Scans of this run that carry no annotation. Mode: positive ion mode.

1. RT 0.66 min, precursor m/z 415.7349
-----
110.071	23%
129.103	69%
141.103	24%
157.099	47%
159.076	18%
169.096	21%
185.092	42%
185.165	100%
209.139	13%
213.160	22%
215.137	14%
226.119	26%
238.121	17%
244.131	34%
248.159	20%
284.124	33%
363.193	18%
412.219	12%
-----

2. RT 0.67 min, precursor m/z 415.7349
-----
110.073	27%
129.103	100%
136.077	18%
141.102	23%
157.096	60%
167.080	19%
184.111	23%
185.092	52%
185.164	93%
209.139	26%
212.142	18%
213.160	59%
226.118	36%
244.130	49%
248.159	30%
256.132	21%
284.124	43%
363.189	26%
-----

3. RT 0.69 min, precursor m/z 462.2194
-----
115.050	9%
129.105	12%
131.083	12%
143.118	55%
144.119	10%
157.060	36%
171.113	20%
175.072	48%
186.087	12%
203.066	100%
203.138	10%
204.070	15%
233.150	9%
240.132	13%
260.088	81%
268.129	15%
327.167	22%
345.175	12%
-----

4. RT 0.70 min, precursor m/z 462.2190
-----
110.072	12%
143.118	48%
157.061	30%
157.095	8%
171.114	20%
175.071	34%
186.089	21%
201.087	8%
203.066	100%
204.068	9%
214.084	9%
231.167	11%
240.132	9%
258.143	8%
260.088	86%
309.157	9%
327.167	15%
345.174	15%
-----

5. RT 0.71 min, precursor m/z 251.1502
-----
95.060	29%
110.071	100%
111.074	36%
115.958	24%
120.082	97%
129.101	25%
131.052	19%
132.081	38%
136.062	29%
144.084	30%
155.122	28%
162.090	22%
166.057	19%
166.087	38%
178.131	31%
180.073	20%
207.113	22%
241.094	23%
-----

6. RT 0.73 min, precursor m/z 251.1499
-----
103.052	13%
110.071	32%
115.052	15%
115.961	12%
120.082	100%
130.113	13%
132.080	15%
133.971	13%
136.061	23%
150.063	14%
156.075	16%
166.063	17%
166.087	29%
170.057	16%
178.135	17%
192.073	18%
207.115	15%
208.071	18%
-----

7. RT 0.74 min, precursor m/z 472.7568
-----
129.104	46%
141.098	16%
157.095	55%
167.081	15%
185.093	33%
185.165	100%
213.160	43%
221.057	20%
226.119	24%
238.119	19%
244.129	22%
257.129	20%
284.123	25%
315.163	17%
323.161	28%
398.207	14%
406.224	14%
412.219	17%
-----

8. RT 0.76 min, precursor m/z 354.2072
-----
119.051	21%
129.103	43%
129.126	6%
136.076	100%
137.078	10%
138.126	8%
147.045	19%
181.096	12%
222.125	8%
228.167	8%
239.149	13%
240.135	24%
257.159	6%
292.128	9%
294.179	8%
311.212	7%
321.192	6%
339.202	15%
-----

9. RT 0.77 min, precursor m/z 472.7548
-----
129.103	78%
157.097	42%
185.092	20%
185.163	100%
213.159	58%
221.055	25%
226.117	37%
234.103	20%
244.129	35%
256.131	20%
257.127	17%
266.112	20%
284.124	31%
323.165	42%
345.175	20%
362.197	20%
371.156	18%
412.219	28%
-----

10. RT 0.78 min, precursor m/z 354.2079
-----
91.056	7%
110.073	8%
118.065	7%
119.050	26%
120.080	6%
129.103	67%
136.076	100%
137.081	11%
147.043	17%
181.097	13%
183.148	10%
239.152	21%
240.135	15%
256.166	5%
292.128	7%
294.182	10%
321.194	11%
339.201	8%
-----

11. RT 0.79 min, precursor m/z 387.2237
-----
110.070	8%
124.041	12%
125.107	7%
129.102	10%
132.103	12%
141.066	40%
152.034	8%
157.098	14%
158.092	21%
169.060	29%
173.128	12%
185.091	13%
186.087	53%
187.108	100%
195.074	10%
203.138	12%
212.101	21%
237.122	7%
-----

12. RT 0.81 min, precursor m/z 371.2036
-----
110.073	100%
110.094	23%
129.100	23%
147.120	20%
152.068	17%
155.045	21%
172.071	21%
178.133	49%
183.110	23%
185.054	18%
187.147	24%
203.138	32%
209.134	28%
221.057	19%
223.155	35%
244.133	17%
251.149	19%
348.164	26%
-----

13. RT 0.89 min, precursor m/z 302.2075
-----
107.062	19%
108.069	32%
127.088	8%
159.114	20%
169.065	6%
185.083	61%
185.164	31%
186.090	100%
187.106	20%
187.143	8%
203.139	25%
204.032	13%
206.029	10%
219.042	17%
221.059	67%
222.063	10%
223.056	17%
224.055	6%
-----

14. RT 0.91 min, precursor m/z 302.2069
-----
107.061	12%
108.070	25%
127.086	7%
132.101	7%
145.096	10%
147.115	7%
159.113	35%
170.070	8%
185.082	63%
185.165	36%
186.090	100%
187.106	27%
203.139	28%
204.032	19%
213.161	9%
221.058	60%
222.061	10%
223.055	32%
-----

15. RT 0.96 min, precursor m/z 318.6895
-----
91.055	16%
99.056	11%
119.050	32%
124.040	20%
129.103	57%
132.102	17%
133.034	9%
136.077	100%
141.066	26%
143.119	54%
147.044	16%
150.057	17%
158.094	23%
159.077	14%
183.148	14%
237.129	12%
239.150	19%
240.132	15%
-----

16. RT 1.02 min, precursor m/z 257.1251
-----
95.064	12%
109.082	12%
110.073	100%
111.073	18%
121.080	10%
136.087	59%
137.089	14%
148.088	28%
164.082	10%
166.062	44%
181.107	48%
182.112	14%
192.076	85%
209.104	42%
210.103	26%
223.161	13%
233.144	13%
234.133	11%
-----

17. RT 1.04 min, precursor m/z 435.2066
-----
110.074	26%
120.081	26%
153.098	8%
159.098	9%
166.088	12%
176.108	32%
177.111	10%
178.129	8%
181.094	11%
186.090	8%
187.108	100%
188.109	8%
221.129	25%
223.152	17%
229.153	11%
231.169	9%
251.152	10%
344.156	9%
-----

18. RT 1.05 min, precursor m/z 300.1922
-----
107.062	14%
108.069	16%
110.073	18%
120.081	12%
145.066	10%
168.110	15%
169.063	16%
185.083	62%
185.162	16%
186.091	100%
187.108	29%
189.123	11%
203.139	23%
204.034	11%
219.041	17%
221.060	52%
222.059	12%
223.057	12%
-----

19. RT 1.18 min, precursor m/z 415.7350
-----
110.072	30%
129.102	88%
141.103	38%
157.098	70%
167.085	26%
169.097	37%
185.093	53%
185.165	100%
209.093	26%
209.140	37%
213.159	54%
226.120	75%
244.127	48%
248.161	31%
256.131	29%
266.141	29%
284.125	38%
363.185	23%
-----

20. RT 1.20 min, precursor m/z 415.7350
-----
110.071	49%
129.103	100%
141.103	35%
157.098	71%
169.096	27%
185.092	33%
185.165	86%
209.141	35%
226.118	61%
238.122	19%
244.129	33%
248.159	26%
256.130	28%
266.142	25%
284.125	71%
363.186	20%
371.159	26%
412.217	22%
-----

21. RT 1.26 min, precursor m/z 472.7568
-----
129.103	76%
133.061	16%
141.102	24%
157.097	36%
169.098	18%
185.093	23%
185.164	100%
186.167	26%
201.122	16%
213.159	42%
226.118	31%
234.109	18%
244.128	26%
284.125	41%
323.162	38%
362.203	17%
371.155	19%
412.221	15%
-----

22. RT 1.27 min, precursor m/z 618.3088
-----
131.088	33%
140.085	30%
157.135	47%
185.131	30%
201.087	33%
221.122	33%
246.956	33%
284.122	31%
305.042	30%
326.179	44%
331.957	36%
341.198	31%
395.988	32%
477.988	49%
488.285	32%
539.722	31%
540.011	100%
558.015	31%
-----

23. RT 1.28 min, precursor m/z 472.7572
-----
129.102	66%
133.061	14%
141.103	22%
157.098	27%
169.097	19%
185.092	29%
185.165	100%
212.139	15%
213.160	31%
226.119	34%
234.108	13%
244.129	29%
284.123	24%
323.164	28%
323.664	12%
345.173	15%
371.157	13%
412.219	23%
-----

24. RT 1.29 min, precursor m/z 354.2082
-----
119.050	13%
129.103	35%
136.076	100%
137.080	10%
147.043	18%
181.098	11%
183.147	6%
210.161	5%
222.124	5%
239.149	19%
240.133	15%
256.164	6%
257.161	5%
292.131	4%
294.180	5%
311.204	6%
321.193	5%
339.205	7%
-----

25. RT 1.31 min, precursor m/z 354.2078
-----
91.056	6%
119.050	18%
129.103	36%
130.105	6%
136.076	100%
137.079	9%
138.128	5%
147.044	15%
181.096	15%
200.175	4%
222.124	11%
239.150	16%
240.135	15%
256.164	7%
311.207	5%
321.192	8%
338.219	5%
339.201	10%
-----

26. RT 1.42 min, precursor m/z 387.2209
-----
129.102	9%
132.105	35%
136.076	23%
141.066	58%
141.103	9%
157.136	19%
158.091	11%
159.078	92%
169.098	14%
171.115	19%
187.071	100%
199.107	11%
203.139	27%
207.111	12%
212.104	32%
230.109	12%
239.151	11%
286.176	15%
-----

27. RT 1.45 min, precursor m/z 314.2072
-----
104.053	25%
110.072	21%
116.054	24%
129.102	100%
130.089	22%
138.020	19%
139.083	17%
143.117	44%
153.104	18%
155.116	18%
156.886	22%
158.100	29%
195.075	49%
209.129	20%
215.133	18%
226.155	56%
236.141	33%
282.072	24%
-----

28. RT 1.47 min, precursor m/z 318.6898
-----
91.056	9%
110.072	6%
119.051	29%
128.082	3%
129.103	52%
136.077	100%
137.079	5%
138.127	5%
139.087	4%
147.044	18%
166.061	4%
181.098	6%
222.122	7%
239.151	21%
240.135	12%
241.136	3%
256.165	4%
311.208	5%
-----

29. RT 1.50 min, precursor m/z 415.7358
-----
110.072	44%
129.103	100%
141.103	25%
157.097	53%
164.119	20%
169.098	36%
185.092	48%
185.165	85%
209.092	22%
209.139	37%
213.159	31%
226.119	50%
238.121	23%
244.129	55%
248.159	24%
284.124	72%
285.127	18%
371.156	23%
-----

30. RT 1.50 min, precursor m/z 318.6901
-----
91.056	12%
110.072	8%
119.050	27%
128.083	5%
129.103	56%
130.105	5%
136.076	100%
137.080	6%
139.087	6%
147.044	27%
181.097	10%
195.114	7%
210.160	6%
222.124	8%
237.135	5%
239.150	23%
240.134	21%
256.166	6%
-----

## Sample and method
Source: Homo sapiens
Acquired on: maXis
Study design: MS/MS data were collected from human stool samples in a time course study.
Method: maXis instrument, MS/MS
Material: stool
Project: Human Stool Study from Human Stool
MassIVE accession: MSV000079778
